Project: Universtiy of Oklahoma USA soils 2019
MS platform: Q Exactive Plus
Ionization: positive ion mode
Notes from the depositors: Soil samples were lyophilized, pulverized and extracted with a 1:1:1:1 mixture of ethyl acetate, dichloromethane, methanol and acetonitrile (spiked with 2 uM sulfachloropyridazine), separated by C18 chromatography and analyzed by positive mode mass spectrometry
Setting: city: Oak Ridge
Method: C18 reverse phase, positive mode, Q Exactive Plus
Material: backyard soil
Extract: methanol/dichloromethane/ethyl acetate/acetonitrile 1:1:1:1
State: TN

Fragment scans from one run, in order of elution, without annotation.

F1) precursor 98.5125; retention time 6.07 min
56.9655 100

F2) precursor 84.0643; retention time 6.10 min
56.0502 100

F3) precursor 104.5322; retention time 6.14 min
60.9583 100
81.0148 35
90.0199 14
60.0815 9
58.0658 8
61.0404 7
97.0081 6

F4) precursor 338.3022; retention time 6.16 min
338.3022 100
58.9612 1
81.9917 1

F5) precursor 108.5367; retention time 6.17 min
86.0067 100
67.0546 16
81.0705 13
80.0500 8

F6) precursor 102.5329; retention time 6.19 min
56.9655 100
79.0183 39
88.0235 21
70.0133 10

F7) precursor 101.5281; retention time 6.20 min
56.9655 100
79.0183 44
88.0235 17
70.0131 13
59.0610 5

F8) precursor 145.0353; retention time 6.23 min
122.0192 100
145.0350 24
121.9661 19
97.0079 14
62.9297 10
78.9975 7
104.0087 5

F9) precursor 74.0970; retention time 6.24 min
74.0969 100
56.0502 13
57.0342 7

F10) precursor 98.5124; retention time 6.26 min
56.9655 100
57.0454 4

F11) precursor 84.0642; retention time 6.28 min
56.0502 100
63.0702 5

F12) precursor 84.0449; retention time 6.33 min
84.0448 100
56.0502 19

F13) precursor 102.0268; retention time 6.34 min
56.9655 100
79.0183 45
88.0236 22
70.0131 11

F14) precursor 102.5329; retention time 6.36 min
56.9655 100
79.0183 38
88.0235 18
70.0131 11
70.9068 5

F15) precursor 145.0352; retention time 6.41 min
122.0193 100
121.9662 25
145.0351 24
97.0079 12
62.9297 10
78.9975 6
103.9557 4
60.9871 4

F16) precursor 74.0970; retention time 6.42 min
74.0969 100
56.0501 13
57.0341 6
57.0704 2
57.0453 1

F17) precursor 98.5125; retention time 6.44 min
56.9655 100

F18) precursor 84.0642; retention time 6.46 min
56.0502 100

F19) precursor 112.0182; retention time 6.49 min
89.0023 100
77.0133 50
98.0075 43
70.0327 38
56.9655 36
68.0077 20
70.0287 16
86.0183 15
61.0402 10
112.0185 8

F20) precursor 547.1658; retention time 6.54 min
547.1633 100
519.1691 35
491.1745 32
398.1408 28
397.1317 21
490.1668 12
396.1252 11
518.1564 8
489.1574 5
383.1161 5

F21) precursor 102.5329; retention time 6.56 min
56.9655 100
79.0183 50
88.0234 16
70.0132 11

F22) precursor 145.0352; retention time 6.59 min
122.0192 100
121.9661 30
145.0349 25
62.9297 15
97.0078 13
78.9975 5
104.0090 4
60.9870 4

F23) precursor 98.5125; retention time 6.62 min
56.9655 100
57.0454 5

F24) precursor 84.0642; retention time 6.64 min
56.0502 100
66.0707 5

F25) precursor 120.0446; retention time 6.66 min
102.0916 100
120.0445 11
92.0502 8

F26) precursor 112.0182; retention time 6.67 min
89.0023 100
98.0075 51
56.9656 27
77.0134 25
86.0185 14
100.0292 12
61.0403 11
68.0081 8
112.0182 7
72.8748 7

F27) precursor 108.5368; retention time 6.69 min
86.0068 100
67.0547 13
56.9653 10
90.9697 8
94.0484 8
73.0460 8

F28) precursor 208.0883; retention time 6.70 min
84.9601 100
143.9966 24
125.9862 18
102.9705 14
167.0126 9

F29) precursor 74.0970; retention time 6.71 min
74.0969 100
56.0502 12
57.0342 5
57.0707 1
72.1760 1
66.0716 1

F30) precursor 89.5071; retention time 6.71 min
72.0813 100
61.0291 13
72.0449 12
63.4924 6
74.4179 5

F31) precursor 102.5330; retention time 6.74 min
56.9655 100
79.0183 44
88.0236 17
70.0132 9

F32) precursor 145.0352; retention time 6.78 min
122.0193 100
121.9662 44
145.0352 24
62.9297 22
97.0080 14
78.9977 6
104.0090 6
60.9872 6
103.9559 5
84.9603 4

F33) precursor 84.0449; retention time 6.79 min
84.0448 100
56.0502 25

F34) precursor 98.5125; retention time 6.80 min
56.9655 100

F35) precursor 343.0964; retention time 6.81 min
297.0638 100
253.0743 88
56.9655 66
279.0532 52
149.0484 46
271.0846 36
302.0691 30
197.0120 26
320.0797 25
276.0901 19

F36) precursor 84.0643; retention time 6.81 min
56.0502 100

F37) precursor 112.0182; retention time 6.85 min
89.0023 100
98.0077 45
77.0133 37
56.9654 28
70.0219 28
70.0178 17
68.0080 12
86.0184 12
112.0182 12
61.0402 10

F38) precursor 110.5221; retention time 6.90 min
87.0044 100
88.0045 25
97.0097 15
96.0096 12
88.0234 10
77.9991 9
56.9654 9
72.9375 6
99.0140 6
60.0451 6

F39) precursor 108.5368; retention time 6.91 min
86.0067 100
67.0547 28
68.0501 6

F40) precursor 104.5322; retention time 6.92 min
60.9583 100
81.0148 31
90.0200 22
60.0815 16
58.0659 15
61.0402 5

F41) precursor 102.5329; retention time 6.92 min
56.9655 100
79.0183 33
88.0236 14
70.0132 8

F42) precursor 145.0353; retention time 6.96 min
122.0193 100
121.9662 48
145.0351 28
62.9297 22
97.0081 8
78.9975 7
103.9561 5

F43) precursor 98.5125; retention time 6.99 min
56.9655 100

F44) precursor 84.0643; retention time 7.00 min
56.0502 100

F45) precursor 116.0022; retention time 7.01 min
70.0657 100
88.0759 6
60.0450 5
56.9654 5

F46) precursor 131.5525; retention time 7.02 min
86.0969 100
122.0194 63
99.0036 28
97.0081 7

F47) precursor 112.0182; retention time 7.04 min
89.0024 100
98.0076 58
77.0132 33
56.9654 22
112.0180 10
100.0112 7
70.0656 6
107.0123 6
88.0234 6
61.0404 6

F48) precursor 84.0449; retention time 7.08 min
84.0448 100
56.0502 17

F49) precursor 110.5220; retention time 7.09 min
87.0044 100
88.0046 29
97.0098 18
77.9993 11
96.0095 10
56.9655 9
88.0235 9
69.0453 7
99.0137 7
72.9375 7

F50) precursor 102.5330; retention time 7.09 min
56.9655 100
79.0184 37
88.0237 17
70.0132 10

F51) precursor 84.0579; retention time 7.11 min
84.0559 100
56.0502 54

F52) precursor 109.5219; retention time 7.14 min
87.0044 100
96.0096 12
77.9993 9
69.0454 6
86.0067 5

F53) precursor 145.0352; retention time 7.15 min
122.0193 100
121.9662 91
62.9297 49
145.0351 28
103.9558 14
97.0077 11
84.9601 9
71.0000 5

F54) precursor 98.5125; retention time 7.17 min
56.9655 100
57.0453 10
70.0658 5

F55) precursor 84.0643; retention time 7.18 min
56.0502 100
50.0256 8
67.0545 8
67.9523 7

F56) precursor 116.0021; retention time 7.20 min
70.0657 100
60.0451 5
88.0763 4
74.0240 4

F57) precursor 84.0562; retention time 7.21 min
84.0559 100
56.0502 46

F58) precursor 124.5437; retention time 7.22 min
83.0608 100
107.0604 27
84.0560 19
84.0448 16

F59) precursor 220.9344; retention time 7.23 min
90.9770 100
69.8783 17
174.9845 14

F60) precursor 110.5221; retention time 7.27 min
87.0044 100
88.0045 31
97.0098 23
77.9992 14
96.0096 12
99.0138 8
72.9377 8
56.9655 8
88.0234 6
69.0453 6

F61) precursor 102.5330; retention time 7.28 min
56.9655 100
79.0183 39
88.0235 20
70.0133 8

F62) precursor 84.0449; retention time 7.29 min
84.0448 100
56.0502 19
60.0449 1

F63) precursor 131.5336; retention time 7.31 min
86.0968 100
122.0193 29
99.0037 14
69.0704 5

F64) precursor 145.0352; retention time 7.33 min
121.9662 100
122.0193 75
62.9297 48
145.0349 21
103.9557 15

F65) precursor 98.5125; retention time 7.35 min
56.9655 100
57.0454 7

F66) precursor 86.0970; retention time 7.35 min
86.0969 100
69.0704 26
69.0340 9
58.0658 8
77.0249 4

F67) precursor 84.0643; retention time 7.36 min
56.0502 100

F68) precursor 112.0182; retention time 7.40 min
89.0022 100
98.0075 62
112.0184 30
77.0132 25
100.0290 9
56.9654 9
88.0042 6
86.0183 6
95.0242 5
100.0116 5

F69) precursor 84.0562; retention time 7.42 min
84.0559 100
56.0502 79

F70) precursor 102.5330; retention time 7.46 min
56.9655 100
79.0183 35
88.0237 14
70.0132 10

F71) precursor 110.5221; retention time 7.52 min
87.0044 100
88.0046 44
97.0099 24
96.0097 10
77.9991 10
72.9376 8
69.0452 8
99.0137 7
56.9656 6
88.0234 6

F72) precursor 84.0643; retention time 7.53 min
56.0501 100

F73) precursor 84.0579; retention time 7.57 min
84.0560 100
56.0502 47
55.9983 4
64.9457 3

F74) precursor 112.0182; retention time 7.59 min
89.0023 100
98.0075 81
112.0181 25
77.0134 18
100.0114 9
56.9655 9
88.0046 8
79.9972 6
84.0816 4

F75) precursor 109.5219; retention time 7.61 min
87.0044 100
96.0097 12
77.9992 12
98.0138 7
72.9377 6
69.0454 5
86.0068 5

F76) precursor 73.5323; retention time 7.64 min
56.0501 100
69.7618 68
69.7659 61
57.0342 20

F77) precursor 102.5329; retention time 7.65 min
56.9655 100
79.0184 42
88.0236 16
70.0131 10

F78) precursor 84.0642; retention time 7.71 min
56.0502 100
71.8961 8

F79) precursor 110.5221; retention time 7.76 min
87.0044 100
88.0046 57
97.0099 39
96.0097 13
77.9991 11
69.0453 10
99.0137 9
72.9377 7
56.9655 5
93.0450 4

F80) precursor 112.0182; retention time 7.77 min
89.0023 100
98.0077 62
112.0182 24
70.0659 5
79.9967 4
88.0048 4

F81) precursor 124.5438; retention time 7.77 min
83.0608 100
107.0606 29
84.0561 22
84.0450 14

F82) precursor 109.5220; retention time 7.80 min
87.0044 100
77.9992 12
96.0096 10
98.0139 7
72.9376 6
69.0453 5

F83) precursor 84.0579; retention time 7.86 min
84.0559 100
56.0502 53

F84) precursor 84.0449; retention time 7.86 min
84.0448 100
56.0501 18

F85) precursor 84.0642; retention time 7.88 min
56.0501 100

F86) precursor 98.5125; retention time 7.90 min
56.9655 100
57.0453 40
70.0656 13
86.0834 8

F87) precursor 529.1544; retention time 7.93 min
529.1545 100
499.1449 23
500.1516 17
472.1526 16
473.1651 13
471.1494 11
380.1290 6
483.1480 6
379.1205 5
470.1413 4

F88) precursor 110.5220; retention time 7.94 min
87.0044 100
88.0046 89
97.0098 52
77.9992 15
96.0096 14
69.0453 13
72.9376 9
99.0141 8
78.9991 5
90.9481 5

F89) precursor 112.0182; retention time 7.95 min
89.0023 100
98.0075 65
112.0180 42
79.9970 10
97.0095 5
101.0123 5
70.0657 5
88.0045 5

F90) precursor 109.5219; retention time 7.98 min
87.0044 100
96.0095 12
98.0139 11
77.9992 11
69.0452 8
86.0068 6

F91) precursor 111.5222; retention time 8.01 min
88.0046 100
97.0099 72
89.0023 47
98.0076 18
77.0132 5
70.0658 5
109.9263 4

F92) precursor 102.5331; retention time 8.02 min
56.9655 100
79.0184 31
88.0236 20
70.0132 6

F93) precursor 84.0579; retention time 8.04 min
84.0559 100
56.0502 49

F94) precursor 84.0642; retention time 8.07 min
56.0502 100
55.0500 6

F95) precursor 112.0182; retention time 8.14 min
89.0023 100
98.0075 66
112.0180 24
88.0046 9
101.0113 4

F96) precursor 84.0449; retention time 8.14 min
84.0448 100
56.0502 26

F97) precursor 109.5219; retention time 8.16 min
87.0044 100
98.0139 14
77.9991 14
96.0097 13
69.0454 9
86.0069 4

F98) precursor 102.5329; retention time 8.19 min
56.9655 100
79.0183 35
88.0234 20
70.0131 4

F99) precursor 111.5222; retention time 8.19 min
88.0046 100
97.0098 62
89.0023 57
98.0074 31
78.9991 5

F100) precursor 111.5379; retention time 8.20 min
88.0046 100
89.0022 75
97.0099 61
98.0076 43
70.0658 6
